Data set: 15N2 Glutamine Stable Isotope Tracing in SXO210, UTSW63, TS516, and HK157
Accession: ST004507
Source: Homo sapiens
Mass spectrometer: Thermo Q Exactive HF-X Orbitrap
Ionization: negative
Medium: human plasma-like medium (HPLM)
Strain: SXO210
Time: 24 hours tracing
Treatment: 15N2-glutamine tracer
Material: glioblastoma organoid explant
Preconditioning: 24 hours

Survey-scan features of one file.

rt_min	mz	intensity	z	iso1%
13.29	147.030	5.7e4	-	-
13.29	194.946	5.1e4	-	-
13.29	186.113	4.0e4	-	-
13.31	121.036	7.3e4	-	-
13.31	149.944	7.3e4	-	-
13.31	112.004	7.2e4	-	-
13.31	556.869	6.4e4	-	-
13.31	139.975	5.6e4	-	-
13.31	288.909	4.8e4	-	-
13.31	164.998	4.7e4	-	-
13.31	550.862	4.4e4	-	-
13.33	165.031	2.5e5	-	-
13.33	77.040	2.5e5	-	-
13.33	165.578	9.0e4	-	-
13.33	242.985	6.4e4	-	-
13.33	159.066	6.4e4	-	-
13.33	356.898	5.9e4	-	-
13.33	197.958	5.5e4	-	-
13.33	302.890	5.1e4	-	-
13.33	156.030	4.9e4	-	-
13.33	384.950	4.0e4	-	-
13.35	241.217	6.1e4	-	-
13.35	352.104	4.9e4	-	-
13.35	129.030	3.8e4	-	-
13.37	165.028	2.3e5	-	-
13.37	146.025	2.1e5	-	-
13.37	174.955	1.9e5	-	-
13.37	119.059	1.5e5	-	-
13.37	137.996	1.4e5	-	-
13.37	116.934	1.1e5	-	-
13.37	212.075	1.1e5	-	-
13.37	185.118	8.3e4	-	-
13.37	130.087	6.2e4	-	-
13.37	139.938	5.4e4	-	-
13.37	155.037	5.2e4	-	-
13.37	252.884	4.3e4	-	-
13.37	139.015	4.2e4	-	-
13.39	144.992	1.1e5	-	-
13.39	142.051	8.4e4	-	-
13.39	96.977	7.5e4	-	-
13.39	204.913	4.6e4	-	-
13.41	165.006	2.6e5	-	-
13.41	114.019	2.3e5	-	-
13.41	122.022	1.5e5	-	-
13.41	168.989	7.7e4	-	-
13.41	114.056	7.5e4	-	-
13.41	164.462	7.3e4	-	-
13.41	137.035	5.9e4	-	-
13.41	209.934	5.6e4	-	-
13.41	185.112	4.8e4	-	-
13.41	328.984	4.4e4	-	-
13.41	99.045	4.3e4	-	-
13.41	125.024	3.9e4	-	-
13.43	121.005	3.6e5	-	-
13.43	132.982	2.1e5	-	-
13.43	111.020	2.0e5	-	-
13.43	158.989	1.3e5	-	-
13.43	106.041	1.0e5	-	-
13.43	157.050	9.7e4	-	-
13.43	271.105	8.3e4	-	-
13.43	236.918	7.7e4	-	-
13.43	215.067	5.9e4	-	-
13.43	195.909	5.8e4	-	-
13.43	80.012	4.2e4	-	-
13.43	94.963	3.9e4	-	-
13.45	99.007	7.2e5	-	-
13.45	258.921	2.2e5	-	-
13.45	121.026	1.3e5	-	-
13.45	370.881	1.2e5	-	-
13.45	233.978	5.9e4	-	-
13.45	219.007	4.8e4	-	-
13.47	121.054	2.1e5	-	-
13.47	348.001	1.4e5	-	-
13.47	269.004	8.5e4	-	-
13.47	79.957	4.8e4	-	-
13.47	77.816	4.5e4	-	-
13.49	119.036	2.2e5	-	-
13.49	147.946	1.3e5	-	-
13.49	418.902	4.4e4	-	-
13.49	116.905	4.4e4	-	-
13.49	101.042	3.9e4	-	-
13.49	77.873	3.9e4	-	-
13.49	162.020	3.8e4	-	-
13.50	265.148	2.2e5	-	-
13.50	119.011	1.6e5	-	-
13.50	116.972	1.2e5	-	-
13.50	223.028	1.1e5	-	-
13.50	297.153	8.3e4	-	-
13.50	220.887	6.9e4	-	-
13.50	187.097	6.6e4	-	-
13.50	281.248	6.3e4	-	-
13.50	408.892	5.6e4	-	-
13.50	313.053	5.2e4	-	-
13.50	167.058	4.3e4	-	-
13.50	239.140	4.2e4	-	-
13.52	77.040	3.0e5	-	-
13.52	119.037	1.3e5	-	-
13.52	240.969	1.2e5	-	-
13.52	125.899	1.2e5	-	-
13.52	225.004	6.3e4	-	-
